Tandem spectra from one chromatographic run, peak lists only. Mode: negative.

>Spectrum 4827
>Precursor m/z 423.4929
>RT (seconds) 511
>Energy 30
255.2331 / 100

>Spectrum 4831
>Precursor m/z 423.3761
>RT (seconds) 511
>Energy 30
255.2330 / 100

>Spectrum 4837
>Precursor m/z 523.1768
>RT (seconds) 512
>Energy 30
164.9043 / 50
178.8850 / 63
193.9066 / 98
194.9140 / 94
210.9113 / 72
252.9162 / 27
266.9346 / 36
523.1792 / 100

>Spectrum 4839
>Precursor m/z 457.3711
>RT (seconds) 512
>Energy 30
313.1031 / 5
313.2592 / 20
385.3148 / 100
457.3716 / 28

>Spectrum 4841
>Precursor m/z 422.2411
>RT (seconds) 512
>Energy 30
185.0213 / 100

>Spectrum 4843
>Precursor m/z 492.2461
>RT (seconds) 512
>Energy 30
185.0238 / 6
255.2311 / 23
256.2363 / 100

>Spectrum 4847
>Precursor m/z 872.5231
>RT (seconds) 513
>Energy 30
100.9332 / 34
130.9439 / 100
533.8781 / 2

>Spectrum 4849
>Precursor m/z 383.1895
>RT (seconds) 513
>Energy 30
116.9283 / 100

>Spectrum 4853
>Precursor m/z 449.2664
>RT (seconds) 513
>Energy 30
281.2468 / 100

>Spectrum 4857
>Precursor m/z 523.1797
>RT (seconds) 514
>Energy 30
118.9423 / 23
164.9040 / 56
178.8842 / 70
193.9076 / 83
194.9149 / 97
210.9087 / 80
523.1812 / 100

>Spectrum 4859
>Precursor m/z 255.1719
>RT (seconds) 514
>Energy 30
233.8354 / 100

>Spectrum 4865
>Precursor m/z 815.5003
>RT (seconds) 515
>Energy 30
815.5015 / 100

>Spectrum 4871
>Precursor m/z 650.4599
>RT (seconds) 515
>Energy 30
102.2045 / 5
170.0054 / 6
366.1873 / 100
650.4598 / 90

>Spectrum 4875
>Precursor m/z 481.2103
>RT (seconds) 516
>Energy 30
255.2332 / 100
255.7119 / 5
270.8672 / 8

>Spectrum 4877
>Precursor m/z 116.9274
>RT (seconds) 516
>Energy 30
101.1275 / 100

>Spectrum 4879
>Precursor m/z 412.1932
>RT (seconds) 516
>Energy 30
283.2662 / 100

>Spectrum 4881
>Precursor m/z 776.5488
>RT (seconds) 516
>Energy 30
560.5078 / 25
562.1371 / 10
740.5729 / 100
776.5468 / 34

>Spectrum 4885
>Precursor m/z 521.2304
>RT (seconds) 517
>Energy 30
167.0089 / 12
250.8973 / 4
255.2337 / 100
423.2511 / 13

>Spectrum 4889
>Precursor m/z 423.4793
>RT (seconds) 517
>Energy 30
110.9848 / 3
167.0113 / 4
255.2331 / 100

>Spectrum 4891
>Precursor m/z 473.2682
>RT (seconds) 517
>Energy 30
305.2490 / 100

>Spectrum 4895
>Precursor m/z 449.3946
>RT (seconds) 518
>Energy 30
281.2489 / 100
281.3420 / 3

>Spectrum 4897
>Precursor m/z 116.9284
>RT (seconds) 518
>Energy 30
116.9252 / 100

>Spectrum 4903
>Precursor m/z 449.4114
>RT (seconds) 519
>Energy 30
281.2487 / 100

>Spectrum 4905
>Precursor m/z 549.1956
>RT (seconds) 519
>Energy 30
164.9050 / 49
194.9142 / 54
255.2338 / 100
423.2484 / 57

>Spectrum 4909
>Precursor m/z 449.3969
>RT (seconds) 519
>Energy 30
281.2488 / 100

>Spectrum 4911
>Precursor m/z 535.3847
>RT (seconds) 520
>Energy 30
115.2901 / 100

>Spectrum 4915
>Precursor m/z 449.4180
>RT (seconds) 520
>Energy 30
281.2489 / 100

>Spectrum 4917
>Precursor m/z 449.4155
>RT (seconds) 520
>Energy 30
281.2488 / 100

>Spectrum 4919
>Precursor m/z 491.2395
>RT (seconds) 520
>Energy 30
167.0110 / 4
255.2329 / 100
423.2513 / 3

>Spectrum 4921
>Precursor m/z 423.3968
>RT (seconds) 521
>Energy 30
167.0114 / 5
255.2330 / 100

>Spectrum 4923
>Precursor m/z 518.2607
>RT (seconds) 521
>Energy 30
281.2491 / 24
282.2523 / 100

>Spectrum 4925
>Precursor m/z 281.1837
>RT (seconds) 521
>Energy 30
207.9430 / 100

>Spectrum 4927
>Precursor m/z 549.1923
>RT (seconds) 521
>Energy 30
194.9168 / 95
255.2321 / 100
423.2500 / 55
549.1927 / 89

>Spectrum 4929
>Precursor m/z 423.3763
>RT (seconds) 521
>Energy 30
110.9852 / 2
167.0111 / 5
255.2332 / 100

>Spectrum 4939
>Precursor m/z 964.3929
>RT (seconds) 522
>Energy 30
192.0178 / 100

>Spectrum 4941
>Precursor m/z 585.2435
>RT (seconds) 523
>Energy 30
281.2481 / 100
449.2672 / 33

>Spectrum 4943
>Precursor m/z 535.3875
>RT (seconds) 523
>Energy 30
157.2074 / 20
489.3797 / 100

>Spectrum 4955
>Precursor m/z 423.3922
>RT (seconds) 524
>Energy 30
110.9850 / 3
167.0107 / 7
255.2330 / 100

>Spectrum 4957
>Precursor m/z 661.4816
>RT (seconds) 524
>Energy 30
255.2338 / 100

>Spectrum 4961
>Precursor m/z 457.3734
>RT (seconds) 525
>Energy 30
313.2559 / 18
367.3087 / 7
385.3160 / 100
457.3713 / 35

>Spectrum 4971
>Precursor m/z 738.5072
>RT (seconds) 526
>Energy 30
279.2333 / 100
738.5054 / 62

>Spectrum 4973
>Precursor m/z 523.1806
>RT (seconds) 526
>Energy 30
193.9062 / 100
194.9187 / 94

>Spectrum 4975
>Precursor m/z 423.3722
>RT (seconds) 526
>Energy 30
110.9848 / 2
167.0108 / 6
255.2331 / 100

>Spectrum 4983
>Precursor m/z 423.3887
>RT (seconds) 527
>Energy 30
110.9849 / 3
167.0111 / 6
255.2331 / 100
255.3188 / 2

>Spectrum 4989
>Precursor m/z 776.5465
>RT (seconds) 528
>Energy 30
740.5685 / 100
776.5439 / 55

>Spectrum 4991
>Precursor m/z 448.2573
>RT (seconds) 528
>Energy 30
280.2361 / 100

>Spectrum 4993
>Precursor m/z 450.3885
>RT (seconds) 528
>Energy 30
281.2484 / 24
282.2523 / 100
282.3495 / 4
282.7194 / 2

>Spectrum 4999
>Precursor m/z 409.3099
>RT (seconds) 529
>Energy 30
409.3120 / 100

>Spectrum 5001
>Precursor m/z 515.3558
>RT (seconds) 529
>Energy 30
279.2332 / 29
347.2605 / 72
515.3533 / 100

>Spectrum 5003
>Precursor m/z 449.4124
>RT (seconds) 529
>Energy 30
281.2489 / 100
281.3518 / 5

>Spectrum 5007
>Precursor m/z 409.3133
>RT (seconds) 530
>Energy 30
335.2379 / 5
409.3121 / 100

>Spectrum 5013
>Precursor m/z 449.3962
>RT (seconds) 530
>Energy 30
281.2486 / 100
281.3540 / 5

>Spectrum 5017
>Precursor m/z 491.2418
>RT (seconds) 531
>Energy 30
167.0118 / 10
255.2333 / 100
255.7426 / 5
423.2468 / 6

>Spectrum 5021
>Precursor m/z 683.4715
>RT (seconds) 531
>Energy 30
255.2327 / 64
277.2172 / 100
329.9284 / 7

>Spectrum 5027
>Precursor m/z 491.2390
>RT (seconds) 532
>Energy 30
167.0107 / 7
185.0229 / 6
255.2333 / 100
255.4586 / 4

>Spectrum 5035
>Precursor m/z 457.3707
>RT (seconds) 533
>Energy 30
313.2570 / 23
331.2691 / 8
385.3147 / 100
457.3715 / 34

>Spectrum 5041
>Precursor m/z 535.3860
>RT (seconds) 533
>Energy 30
489.3822 / 100

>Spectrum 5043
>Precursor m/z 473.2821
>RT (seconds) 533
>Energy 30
305.2501 / 7
473.2839 / 100

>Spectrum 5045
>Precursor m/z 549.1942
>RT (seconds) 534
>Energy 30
164.9033 / 100
281.2478 / 42

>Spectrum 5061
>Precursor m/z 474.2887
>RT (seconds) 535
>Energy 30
474.2870 / 100

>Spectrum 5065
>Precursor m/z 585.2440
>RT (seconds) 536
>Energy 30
167.0519 / 7
281.2493 / 100
449.2647 / 46
558.5446 / 8

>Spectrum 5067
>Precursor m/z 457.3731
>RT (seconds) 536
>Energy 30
331.2650 / 7
385.1003 / 6
385.3140 / 100
457.3724 / 26

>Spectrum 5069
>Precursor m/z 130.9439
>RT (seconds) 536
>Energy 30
100.9336 / 100

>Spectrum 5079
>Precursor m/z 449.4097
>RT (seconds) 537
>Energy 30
167.0103 / 5
281.2489 / 100
281.3399 / 2

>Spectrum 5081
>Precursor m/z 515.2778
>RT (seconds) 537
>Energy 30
179.0358 / 11
279.2330 / 25
347.2591 / 100

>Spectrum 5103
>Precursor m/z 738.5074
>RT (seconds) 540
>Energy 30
279.2328 / 100
738.5124 / 37

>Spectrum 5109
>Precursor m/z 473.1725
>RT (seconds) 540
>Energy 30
205.1604 / 100
457.2513 / 64
458.2589 / 22
473.1684 / 38

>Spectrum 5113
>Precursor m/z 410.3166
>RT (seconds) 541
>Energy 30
336.2409 / 8
410.3153 / 100

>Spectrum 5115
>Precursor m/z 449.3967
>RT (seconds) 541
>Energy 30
110.9852 / 2
167.0116 / 7
281.2487 / 100

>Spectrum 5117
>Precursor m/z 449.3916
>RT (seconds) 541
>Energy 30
167.0106 / 6
281.2489 / 100
281.3417 / 3

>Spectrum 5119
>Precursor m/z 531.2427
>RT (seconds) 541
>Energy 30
473.2842 / 14
531.2422 / 100

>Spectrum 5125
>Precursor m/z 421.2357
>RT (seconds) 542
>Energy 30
185.0201 / 100

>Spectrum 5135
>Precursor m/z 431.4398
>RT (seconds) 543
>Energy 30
117.0341 / 100
135.0447 / 6
161.0240 / 14
267.2687 / 3
389.3050 / 5

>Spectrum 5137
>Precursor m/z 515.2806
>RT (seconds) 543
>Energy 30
170.9554 / 6
179.0372 / 5
279.2339 / 9
347.2600 / 100

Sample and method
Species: Ipomoea batatas
MS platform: Shimadzu LCMS-9030
Material: leaves
Strain: Bellevue
Method: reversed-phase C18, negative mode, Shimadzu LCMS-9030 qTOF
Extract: 80% methanol
Run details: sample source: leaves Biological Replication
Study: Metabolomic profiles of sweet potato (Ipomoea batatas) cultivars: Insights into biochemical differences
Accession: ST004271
